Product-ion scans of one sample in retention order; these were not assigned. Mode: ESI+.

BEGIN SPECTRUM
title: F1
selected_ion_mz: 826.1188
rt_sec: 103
m/z | Abundance
188.0713 | 28
189.0722 | 4
205.0950 | 16
622.0278 | 100
623.0328 | 15
END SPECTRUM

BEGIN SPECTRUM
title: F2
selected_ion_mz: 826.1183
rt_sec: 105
m/z | Abundance
188.0709 | 32
189.0727 | 5
205.0972 | 19
622.0286 | 100
623.0270 | 8
END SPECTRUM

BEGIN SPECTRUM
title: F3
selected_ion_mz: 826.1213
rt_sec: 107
m/z | Abundance
188.0718 | 33
189.0738 | 4
205.0970 | 13
622.0284 | 100
623.0275 | 11
END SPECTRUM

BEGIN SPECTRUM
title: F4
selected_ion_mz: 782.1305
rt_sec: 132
m/z | Abundance
144.0814 | 100
145.0835 | 10
161.1071 | 19
622.0305 | 20
623.0380 | 5
END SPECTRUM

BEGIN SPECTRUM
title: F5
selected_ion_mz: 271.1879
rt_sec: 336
m/z | Abundance
88.0747 | 10
106.0856 | 9
109.0622 | 5
179.1083 | 5
256.2643 | 17
271.1875 | 100
END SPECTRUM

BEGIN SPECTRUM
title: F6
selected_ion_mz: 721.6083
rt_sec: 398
m/z | Abundance
350.3167 | 20
372.2980 | 100
373.3021 | 30
END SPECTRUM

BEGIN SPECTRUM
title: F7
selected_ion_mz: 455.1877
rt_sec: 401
m/z | Abundance
144.0806 | 8
197.0702 | 5
310.1375 | 6
338.1281 | 100
339.1315 | 21
340.1405 | 7
453.1672 | 15
END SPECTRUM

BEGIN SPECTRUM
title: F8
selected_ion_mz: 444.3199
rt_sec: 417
m/z | Abundance
110.0710 | 9
132.0534 | 10
133.0371 | 4
156.0756 | 6
160.0483 | 28
161.0518 | 4
178.0587 | 47
179.0637 | 8
307.2631 | 4
382.3302 | 4
405.2776 | 4
441.3798 | 11
442.3848 | 6
444.3220 | 100
END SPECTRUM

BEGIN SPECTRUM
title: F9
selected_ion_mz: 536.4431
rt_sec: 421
m/z | Abundance
95.0611 | 17
112.0856 | 12
235.1431 | 50
236.1418 | 8
237.1084 | 8
252.1701 | 31
253.1582 | 20
270.1855 | 9
378.3467 | 19
379.3575 | 7
518.4329 | 100
519.4362 | 46
520.4340 | 10
536.4442 | 75
END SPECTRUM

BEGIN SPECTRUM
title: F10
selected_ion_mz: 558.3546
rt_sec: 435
m/z | Abundance
123.0406 | 6
152.0714 | 4
197.0810 | 5
228.0770 | 26
229.0764 | 7
230.0940 | 6
274.0835 | 100
275.0834 | 19
END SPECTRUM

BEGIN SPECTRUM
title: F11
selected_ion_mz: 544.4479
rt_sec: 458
m/z | Abundance
126.0509 | 5
151.0757 | 5
179.0683 | 5
181.0821 | 9
209.0764 | 5
278.1884 | 20
500.4571 | 16
501.4659 | 6
544.4466 | 100
END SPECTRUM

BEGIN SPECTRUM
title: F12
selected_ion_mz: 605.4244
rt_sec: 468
m/z | Abundance
138.0764 | 4
164.0579 | 3
181.0804 | 2
269.1554 | 2
297.1435 | 2
603.3772 | 2
603.4400 | 2
605.4230 | 100
END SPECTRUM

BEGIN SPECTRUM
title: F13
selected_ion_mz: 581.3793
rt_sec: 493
m/z | Abundance
116.0701 | 68
117.0732 | 5
126.0536 | 6
128.0701 | 4
180.1021 | 6
200.0553 | 23
241.1184 | 100
242.1213 | 12
297.1092 | 9
298.0942 | 5
315.1186 | 60
316.1205 | 8
581.3784 | 5
END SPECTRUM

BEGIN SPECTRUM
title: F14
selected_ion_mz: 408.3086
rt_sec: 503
m/z | Abundance
89.0624 | 3
142.0469 | 32
144.0659 | 13
153.0530 | 4
163.0749 | 4
209.0777 | 4
408.3104 | 100
END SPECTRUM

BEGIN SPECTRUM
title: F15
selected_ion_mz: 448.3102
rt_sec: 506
m/z | Abundance
136.0410 | 38
182.0481 | 100
183.0501 | 6
184.0448 | 5
354.2983 | 12
355.3059 | 7
446.3342 | 4
END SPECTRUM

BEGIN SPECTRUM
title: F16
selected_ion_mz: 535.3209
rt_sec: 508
m/z | Abundance
195.0336 | 4
206.0269 | 20
210.0217 | 7
223.0536 | 52
224.0556 | 7
252.0330 | 28
269.0596 | 100
270.0621 | 15
271.0568 | 5
END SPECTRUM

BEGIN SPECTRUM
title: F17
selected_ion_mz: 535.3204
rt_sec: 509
m/z | Abundance
181.0426 | 5
206.0266 | 23
210.0222 | 7
223.0537 | 56
224.0555 | 9
234.0234 | 4
252.0326 | 31
269.0593 | 100
270.0652 | 18
532.3888 | 14
END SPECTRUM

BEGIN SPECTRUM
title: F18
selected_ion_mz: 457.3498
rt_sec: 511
m/z | Abundance
91.0537 | 15
92.0571 | 2
111.1172 | 3
121.0623 | 1
123.0400 | 2
137.0557 | 1
139.0784 | 1
149.0247 | 1
150.0518 | 1
165.0522 | 1
178.0468 | 1
181.0824 | 1
261.1313 | 2
457.3502 | 100
END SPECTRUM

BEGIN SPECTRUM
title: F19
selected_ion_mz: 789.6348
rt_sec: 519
m/z | Abundance
136.0755 | 39
165.0555 | 22
182.0813 | 100
183.0846 | 13
448.3424 | 19
449.3419 | 5
END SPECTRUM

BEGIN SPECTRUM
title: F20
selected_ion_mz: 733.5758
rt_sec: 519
m/z | Abundance
76.0394 | 13
95.0857 | 4
123.1165 | 4
126.0215 | 100
128.0175 | 4
267.2688 | 28
268.2706 | 5
342.3005 | 49
343.3049 | 11
392.2834 | 35
393.2858 | 6
END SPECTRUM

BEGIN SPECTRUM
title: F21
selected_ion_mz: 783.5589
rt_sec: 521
m/z | Abundance
126.0216 | 100
128.0175 | 4
267.2684 | 7
392.2838 | 42
393.2860 | 10
END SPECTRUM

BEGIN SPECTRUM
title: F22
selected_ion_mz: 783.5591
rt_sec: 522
m/z | Abundance
126.0216 | 100
128.0185 | 4
267.2676 | 9
370.3331 | 10
392.3129 | 86
393.3163 | 25
394.2830 | 4
414.2652 | 5
END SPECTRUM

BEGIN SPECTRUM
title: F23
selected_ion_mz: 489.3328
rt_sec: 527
m/z | Abundance
135.0468 | 6
162.0552 | 68
163.0579 | 8
175.0862 | 12
179.0797 | 28
197.0806 | 4
206.0461 | 20
223.0729 | 8
445.3443 | 24
487.3618 | 100
489.3359 | 13
END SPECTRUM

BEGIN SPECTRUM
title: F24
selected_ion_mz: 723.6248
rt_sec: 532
m/z | Abundance
116.0701 | 77
118.0866 | 9
123.0402 | 14
197.0799 | 12
209.0770 | 10
237.1183 | 8
267.1204 | 10
351.1819 | 10
365.1584 | 9
368.3163 | 100
369.3198 | 21
370.3268 | 24
436.2438 | 9
721.5060 | 43
END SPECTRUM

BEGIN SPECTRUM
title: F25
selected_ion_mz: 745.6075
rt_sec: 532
m/z | Abundance
90.0558 | 17
123.0427 | 17
181.0869 | 10
195.0998 | 7
197.0798 | 8
267.2653 | 8
311.1451 | 9
378.2967 | 24
381.1909 | 9
390.2976 | 100
391.3042 | 15
392.3146 | 38
393.3131 | 11
402.3412 | 7
END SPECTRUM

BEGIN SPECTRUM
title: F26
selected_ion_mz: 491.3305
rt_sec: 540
m/z | Abundance
149.0051 | 6
166.0314 | 4
180.0460 | 4
208.0426 | 100
209.0454 | 13
225.0688 | 90
226.0723 | 10
END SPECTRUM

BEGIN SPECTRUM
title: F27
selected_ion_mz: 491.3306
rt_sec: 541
m/z | Abundance
149.0064 | 14
168.0671 | 8
181.0760 | 19
182.0582 | 10
208.0423 | 100
209.0462 | 11
210.0520 | 10
225.0698 | 94
226.0726 | 13
227.0779 | 59
228.0876 | 8
237.1056 | 6
488.3654 | 35
489.3576 | 21
END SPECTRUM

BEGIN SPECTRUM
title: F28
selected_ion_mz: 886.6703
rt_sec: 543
m/z | Abundance
150.0583 | 17
159.0915 | 30
188.0706 | 65
189.0739 | 8
205.0972 | 100
206.1001 | 12
416.3203 | 7
425.3528 | 12
453.3483 | 4
471.3588 | 48
472.3622 | 16
END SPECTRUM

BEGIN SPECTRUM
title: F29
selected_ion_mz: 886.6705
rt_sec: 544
m/z | Abundance
150.0581 | 18
159.0914 | 32
188.0705 | 72
189.0740 | 9
205.0971 | 100
206.1001 | 13
416.3197 | 6
425.3531 | 12
471.3583 | 46
472.3617 | 14
END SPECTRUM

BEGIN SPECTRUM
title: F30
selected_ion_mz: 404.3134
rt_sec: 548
m/z | Abundance
121.0639 | 13
122.0683 | 2
138.0520 | 5
138.0906 | 2
284.2956 | 1
338.3408 | 1
404.3141 | 100
END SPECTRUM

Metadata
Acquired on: maXis
Preparation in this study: Fatty acids chemically coupled to amines; crude mixtures analysed by LC-MS/MS on a Bruker maXis Q-ToF in positive mode, Kinetex polar C18 column, water/acetonitrile with 0.1% formic acid gradient.
Study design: Crude synthetic mixtures of N-acyl amides, made with fatty acids of different chain lengths and unsaturation, were analysed by LC-MS/MS. The spectra serve as reference standards for reverse metabolomics searches of public datasets. There is no biological comparison.
Material: synthetic N-acyl amide mixture from C18:0 fatty acid
Run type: standard
Method: LC-MS/MS positive mode, maXis Q-ToF
Title: Synthetic mixtures of acyl amides
